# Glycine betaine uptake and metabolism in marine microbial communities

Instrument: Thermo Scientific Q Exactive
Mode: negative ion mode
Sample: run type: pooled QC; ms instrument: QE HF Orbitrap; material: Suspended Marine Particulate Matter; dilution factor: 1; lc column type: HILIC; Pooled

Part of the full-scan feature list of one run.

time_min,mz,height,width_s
0.08,140.045,8.0e5,7
0.08,159.030,7.9e5,8
0.08,94.029,7.8e5,7
0.08,114.018,7.4e5,4
0.08,72.992,7.2e5,8
0.08,138.030,7.0e5,7
0.08,84.019,6.9e5,8
0.08,173.082,6.6e5,4
0.08,183.067,6.3e5,4
0.08,155.035,6.0e5,7
0.08,185.082,5.3e5,5
0.08,100.003,4.5e5,4
0.08,71.013,3.8e5,4
0.08,154.061,3.7e5,7
0.08,112.039,3.7e5,7
0.12,96.969,4.4e5,10
0.12,115.002,3.7e5,10
0.13,88.003,4.0e5,7
0.13,89.023,1.4e5,6
0.13,112.984,1.0e5,4
0.15,112.998,4.9e5,23
0.15,228.025,2.3e5,9
0.15,146.965,2.2e5,8
0.15,87.019,1.8e5,39
0.15,201.905,1.7e5,6
0.16,69.008,6.9e5,8
0.16,93.008,6.7e5,4
0.16,108.019,5.0e5,7
0.16,74.023,4.5e5,4
0.16,67.029,4.2e5,5
0.16,73.016,3.2e5,7
0.18,61.017,3.8e5,12
0.18,146.024,1.6e5,7
0.20,60.870,7.0e5,7
0.20,60.967,3.3e5,11
0.20,60.979,2.4e5,21
0.20,158.046,2.1e5,24
0.21,61.998,1.6e5,7
0.21,101.023,1.1e5,8
0.23,128.034,1.9e5,27
0.23,115.039,1.4e5,11
0.24,228.019,2.3e5,8
0.26,158.007,4.5e5,273
0.26,72.008,4.3e5,46
0.26,141.000,2.1e5,27
0.26,128.009,1.7e5,10
0.26,154.086,1.7e5,55
0.26,60.974,1.6e5,8
0.28,73.028,5.2e5,22
0.28,91.021,5.2e5,56
0.28,210.059,5.1e5,25
0.28,101.060,3.8e5,28
0.28,284.268,3.3e5,51
0.29,215.074,3.9e5,19
0.29,283.637,1.2e5,10
0.34,148.051,9.5e5,5
0.34,124.050,7.7e5,5
0.34,111.055,7.7e5,4
0.34,107.024,5.3e5,5
0.37,228.012,2.0e5,6
0.37,560.876,1.3e5,9
0.39,61.114,8.5e5,21
0.39,60.870,8.2e5,11
0.39,165.018,1.6e5,7
0.40,214.080,2.6e5,15
0.40,101.023,9.2e4,7
0.42,100.039,4.4e5,55
0.42,213.073,2.4e5,9
0.42,157.011,1.3e5,10
0.42,102.055,9.6e4,13
0.44,225.089,4.0e5,9
0.44,202.073,3.9e5,9
0.44,161.082,3.9e5,9
0.44,135.067,3.5e5,9
0.44,200.094,3.5e5,7
0.44,173.046,2.9e5,8
0.44,148.062,2.8e5,9
0.44,133.059,2.4e5,7
0.44,137.035,1.7e5,15
0.44,230.104,1.5e5,23
0.44,227.105,1.4e5,9
0.44,137.046,1.4e5,6
0.44,115.029,1.3e5,5
0.45,336.328,7.9e4,5
0.47,183.067,2.7e5,13
0.47,138.909,2.0e5,32
0.48,94.029,1.6e5,16
0.50,130.040,8.9e5,9
0.50,186.078,8.6e5,9
0.50,134.035,8.3e5,8
0.50,147.067,8.3e5,9
0.50,159.067,8.0e5,9
0.50,118.040,7.3e5,9
0.50,122.035,6.8e5,4
0.50,175.062,6.1e5,6
0.50,177.077,5.1e5,9
0.50,162.066,4.9e5,9
0.50,189.077,4.6e5,9
0.50,149.046,4.4e5,9
0.50,146.071,4.4e5,9
0.50,90.008,4.2e5,9
0.50,121.040,3.8e5,6
0.50,93.008,3.1e5,16
0.50,123.066,3.1e5,20
0.50,185.082,2.8e5,7
0.50,89.013,2.2e5,16
0.50,191.093,2.1e5,9
0.50,164.082,2.0e5,16
0.50,134.059,1.7e5,5
0.50,94.040,1.4e5,11
0.51,82.029,9.7e5,9
0.51,111.055,7.8e5,9
0.51,138.066,7.4e5,9
0.51,110.035,7.2e5,9
0.51,65.997,5.5e5,8
0.51,198.078,5.4e5,6
0.51,173.082,5.1e5,9
0.51,172.062,4.8e5,11
0.51,144.056,4.7e5,9
0.51,134.071,4.7e5,9
0.51,162.078,4.3e5,10
0.51,213.088,3.7e5,8
0.51,125.034,3.2e5,8
0.51,165.077,3.1e5,9
0.51,160.051,2.9e5,20
0.51,119.060,2.6e5,20
0.51,184.062,2.6e5,14
0.51,135.055,2.6e5,9
0.51,152.046,2.2e5,11
0.51,98.035,2.2e5,10
0.51,119.024,2.0e5,21
0.51,133.040,1.9e5,13
0.51,100.003,1.7e5,9
0.51,201.077,1.6e5,15
0.51,232.084,1.0e5,9
0.55,228.004,2.0e5,5
0.55,115.039,1.6e5,49
0.55,195.905,1.2e5,8
0.55,239.140,1.1e5,13
0.56,165.018,1.4e5,4
0.58,60.870,7.6e5,8
0.58,61.036,3.2e5,15
0.58,60.979,2.4e5,6
0.61,194.905,6.3e5,55
0.61,188.939,1.2e5,18
0.64,205.159,2.4e5,12
0.64,173.046,1.8e5,9
0.64,123.901,1.3e5,8
0.66,99.019,6.0e5,4
0.66,66.008,5.1e5,10
0.66,69.008,4.1e5,8
0.66,104.024,1.9e5,10
0.66,228.000,1.8e5,8
0.66,204.089,1.4e5,11
0.67,60.956,2.7e5,14
0.69,60.870,7.4e5,7
0.70,102.055,1.5e5,12
0.72,61.004,2.5e5,9
0.73,281.249,1.2e5,10
0.75,227.993,2.0e5,10
0.78,131.035,8.6e5,8
0.78,118.040,7.8e5,4
0.78,200.093,3.0e5,14
0.78,311.169,1.7e5,65
0.78,95.979,1.7e5,40
0.78,82.960,8.9e4,9
0.78,239.113,8.3e4,7
0.80,90.008,5.9e5,9
0.80,116.024,3.1e5,12
0.80,61.009,1.8e5,9
0.80,173.046,1.6e5,8
0.80,60.974,1.5e5,10
0.80,89.023,8.8e4,13
0.83,61.027,3.3e5,10
0.83,128.009,1.4e5,26
0.83,96.969,1.2e5,6
0.85,228.931,2.1e5,13
0.85,92.049,2.0e5,28
0.85,128.034,1.4e5,17
0.86,137.035,1.7e5,8
0.88,68.013,8.6e5,7
0.88,150.066,8.1e5,6
0.88,66.008,6.8e5,8
0.88,60.870,6.0e5,10
0.88,110.035,5.9e5,7
0.88,111.055,5.8e5,5
0.88,95.024,5.2e5,11
0.88,138.066,4.5e5,6
0.88,160.062,2.4e5,7
0.88,165.077,2.1e5,18
0.88,158.046,2.0e5,10
0.88,203.093,1.8e5,7
0.88,79.029,1.5e5,13
0.88,191.093,1.4e5,8
0.88,146.035,1.3e5,7
0.88,139.050,1.2e5,7
0.88,336.327,1.1e5,9
0.89,121.051,9.5e5,6
0.89,171.067,9.2e5,5
0.89,133.051,8.6e5,5
0.89,118.040,6.1e5,9
0.89,122.035,5.3e5,6
0.89,175.062,5.1e5,7
0.89,162.078,3.6e5,5
0.89,123.066,3.3e5,7
0.89,161.046,2.7e5,8
0.89,190.073,2.7e5,17
0.89,184.062,2.2e5,7
0.89,158.071,1.9e5,7
0.89,164.082,1.5e5,7
0.89,196.062,1.3e5,6
0.89,136.891,1.3e5,14
0.89,191.057,1.2e5,7
0.91,61.036,2.5e5,21
0.91,227.986,2.0e5,9
0.91,123.901,1.2e5,17
0.92,61.017,7.6e5,10
0.92,178.902,1.4e5,34
0.95,99.019,4.2e5,10
0.95,76.987,4.0e5,7
0.95,157.011,1.2e5,19
0.97,74.023,1.8e5,7
0.97,89.023,1.0e5,7
1.00,61.027,3.0e5,19
1.00,214.080,2.0e5,32
1.02,239.113,7.5e4,6
1.05,82.029,6.9e5,6
1.05,138.066,5.2e5,6
1.05,67.029,3.7e5,7
1.05,152.046,1.6e5,13
1.05,94.040,1.4e5,9
1.05,98.035,1.2e5,7
1.05,205.073,8.9e4,14
1.06,136.051,9.2e5,16
1.06,150.066,7.5e5,16
1.06,177.077,5.1e5,6
1.06,146.071,5.1e5,17
1.06,134.059,2.1e5,15
1.06,150.030,1.6e5,9
1.08,158.071,2.5e5,16
1.08,151.062,1.8e5,14
1.08,109.051,1.5e5,7
1.08,176.093,8.5e4,9
1.10,203.093,1.9e5,16
1.11,60.974,1.2e5,8
1.13,60.978,2.2e5,19
1.14,99.019,4.5e5,10
1.14,228.089,2.1e5,21
1.14,96.969,1.5e5,14
1.14,159.030,1.3e5,14
1.14,123.901,9.2e4,9
1.16,60.870,6.8e5,13
1.17,90.009,6.8e5,5
1.17,144.056,5.7e5,16
1.17,93.008,5.2e5,5
1.17,89.013,3.9e5,5
1.17,116.024,3.5e5,9
1.17,146.035,2.7e5,14
1.17,119.024,2.3e5,12
1.17,174.067,1.9e5,16
1.17,243.100,1.7e5,22
1.17,142.040,1.7e5,16
1.19,60.983,7.7e5,5
1.19,188.939,2.0e5,27
1.19,239.106,1.8e5,38
1.19,223.073,1.4e5,11
1.19,128.009,1.3e5,32
1.20,134.035,9.0e5,16
1.20,123.055,8.6e5,16
1.20,110.035,7.8e5,7
1.20,111.055,6.9e5,7
1.20,108.019,5.2e5,8
1.20,134.071,5.0e5,22
1.20,165.077,2.6e5,16
1.20,84.019,2.6e5,10
1.20,188.093,2.4e5,15
1.20,133.059,2.0e5,25
1.20,113.034,1.7e5,16
1.20,200.057,1.3e5,12
1.22,199.062,1.0e5,9
1.24,61.027,3.0e5,26
1.25,186.078,9.6e5,10
1.25,147.067,9.5e5,16
1.25,124.050,8.8e5,11
1.25,122.035,7.9e5,11
1.25,198.078,6.6e5,10
1.25,175.062,6.2e5,18
1.25,96.055,5.6e5,17
1.25,173.082,5.6e5,15
1.25,162.066,5.5e5,18
1.25,172.062,5.4e5,10
1.25,135.067,5.1e5,11
1.25,158.046,4.4e5,4
1.25,184.062,4.4e5,12
1.25,213.089,4.4e5,11
1.25,121.040,4.1e5,10
1.25,162.078,3.9e5,13
1.25,187.062,3.8e5,13
1.25,190.073,3.7e5,13
1.25,202.073,3.7e5,16
1.25,160.051,3.6e5,13
1.25,185.083,3.5e5,18
1.25,135.055,3.4e5,15
1.25,225.089,3.3e5,18
1.25,200.093,3.2e5,11
1.25,183.067,3.1e5,12
1.25,191.093,3.1e5,10
1.25,216.089,3.0e5,16
1.25,174.078,3.0e5,15
1.25,119.060,3.0e5,11
1.25,199.073,2.9e5,5
1.25,137.035,2.7e5,11
1.25,160.062,2.7e5,15
1.25,148.062,2.7e5,12
1.25,156.056,2.6e5,20
1.25,196.062,2.5e5,14
1.25,169.051,2.5e5,13
1.25,164.082,1.9e5,20
1.25,115.029,1.9e5,16
1.25,188.057,1.8e5,14
1.25,94.029,1.7e5,9
1.25,218.104,1.6e5,12
1.25,187.073,1.6e5,13
1.25,255.100,1.4e5,16
1.27,189.077,4.9e5,11
1.28,60.870,8.0e5,8
1.28,128.034,1.7e5,11
1.28,146.965,1.3e5,11
1.30,60.957,3.1e5,86
1.31,560.876,2.4e5,12
1.31,227.977,1.9e5,14
1.31,100.003,1.1e5,21
1.33,92.049,1.3e5,7
1.35,227.973,2.2e5,19
1.35,96.976,9.6e4,8
1.36,61.017,4.7e5,4
1.36,162.959,1.9e5,91
1.36,74.023,1.7e5,22
1.36,123.901,8.0e4,6
1.38,82.029,5.8e5,6
1.38,110.035,3.2e5,13
1.38,113.034,1.2e5,6
1.38,112.984,1.1e5,13
1.38,244.875,9.5e4,8
1.39,61.005,4.0e5,5
1.39,102.055,1.3e5,53
1.41,158.046,1.1e5,6
1.41,129.055,1.1e5,9
1.42,171.067,7.0e5,9
1.44,116.024,1.6e5,12
1.45,95.979,1.7e5,57
1.47,82.029,6.3e5,4
1.47,133.051,5.6e5,6
1.47,99.019,4.2e5,6
1.47,98.024,4.2e5,35
1.47,239.113,9.3e4,14
1.47,137.939,9.2e4,24
1.49,138.066,3.2e5,14
1.49,122.966,1.4e5,30
1.49,325.184,1.3e5,15
1.52,60.967,9.7e5,8
1.52,61.017,9.1e5,8
1.52,228.932,2.1e5,52
1.55,560.875,1.8e5,30
1.56,101.023,8.8e4,7
1.58,227.968,2.2e5,19
1.58,213.073,1.6e5,10
1.60,120.056,9.1e5,5
1.60,130.040,7.8e5,5
1.60,171.067,7.7e5,5
1.60,121.051,7.4e5,4
1.60,105.045,7.1e5,7
1.60,118.040,5.9e5,4
1.60,157.051,5.5e5,6
1.60,161.082,2.7e5,7
1.60,61.036,2.3e5,21
1.60,239.140,1.0e5,23
1.61,60.870,7.8e5,13
1.61,146.965,1.0e5,7
1.63,118.926,1.3e5,7
1.63,96.969,1.1e5,18
1.63,178.902,9.4e4,11
1.64,61.027,3.2e5,23
1.64,87.019,1.3e5,11
1.67,317.139,4.3e5,4
1.69,265.148,4.8e5,6
1.70,311.169,3.0e5,8
1.72,144.964,2.1e5,5
1.72,297.153,1.7e5,8
1.74,157.051,7.1e5,5
1.74,136.050,6.8e5,4
1.74,138.066,4.7e5,6
1.74,124.050,3.6e5,17
1.75,251.096,3.9e5,7
1.75,256.236,3.4e5,36
1.75,209.067,2.1e5,5
1.80,60.870,7.9e5,10
1.80,239.129,1.9e5,5
1.80,141.000,1.1e5,6
1.81,61.005,2.1e5,8
